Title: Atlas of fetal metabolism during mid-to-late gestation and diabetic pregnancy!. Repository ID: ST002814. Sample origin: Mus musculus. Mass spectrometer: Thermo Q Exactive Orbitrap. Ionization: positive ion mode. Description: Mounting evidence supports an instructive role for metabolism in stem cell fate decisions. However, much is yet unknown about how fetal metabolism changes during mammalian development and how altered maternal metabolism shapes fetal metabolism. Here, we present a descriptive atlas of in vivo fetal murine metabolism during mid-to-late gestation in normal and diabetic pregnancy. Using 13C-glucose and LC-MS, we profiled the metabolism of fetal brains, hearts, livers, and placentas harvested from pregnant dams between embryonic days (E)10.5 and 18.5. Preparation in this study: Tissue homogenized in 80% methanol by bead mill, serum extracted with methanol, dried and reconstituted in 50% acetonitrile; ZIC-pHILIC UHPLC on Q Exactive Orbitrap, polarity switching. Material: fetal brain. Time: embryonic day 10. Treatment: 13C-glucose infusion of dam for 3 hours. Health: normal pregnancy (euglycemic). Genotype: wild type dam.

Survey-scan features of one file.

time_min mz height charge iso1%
5.33 221.092 2.5e4 - -
5.33 203.102 2.1e4 - -
5.33 410.123 2.0e4 - -
5.33 406.181 2.0e4 - -
5.33 733.554 2.0e4 - -
5.33 135.066 2.0e4 - -
5.33 232.117 1.8e4 - -
5.33 243.137 1.7e4 - -
5.33 184.118 1.7e4 - -
5.33 320.110 1.6e4 - -
5.33 180.086 1.3e4 - -
5.33 342.981 1.3e4 - -
5.33 143.039 1.2e4 - -
5.38 194.048 2.2e5 1 11
5.38 295.128 1.7e5 1 14
5.38 371.157 1.6e5 1 16
5.38 279.029 1.6e5 - -
5.38 212.112 1.4e5 - -
5.38 72.081 1.3e5 - -
5.38 239.008 1.3e5 - -
5.38 445.060 1.0e5 - -
5.38 645.106 8.6e4 - -
5.38 217.068 7.7e4 - -
5.38 444.137 6.7e4 - -
5.38 412.139 6.5e4 - -
5.38 119.070 6.4e4 - -
5.38 409.082 6.0e4 - -
5.38 431.064 5.9e4 - -
5.38 816.220 5.1e4 1 40
5.38 382.092 4.6e4 - -
5.38 258.119 4.5e4 - -
5.38 623.122 4.4e4 - -
5.38 212.139 4.3e4 - -
5.38 192.050 3.5e4 - -
5.38 509.041 3.3e4 - -
5.38 631.109 3.1e4 - -
5.38 439.053 3.1e4 - -
5.38 450.095 3.1e4 - -
5.38 101.060 2.9e4 - -
5.38 82.989 2.8e4 - -
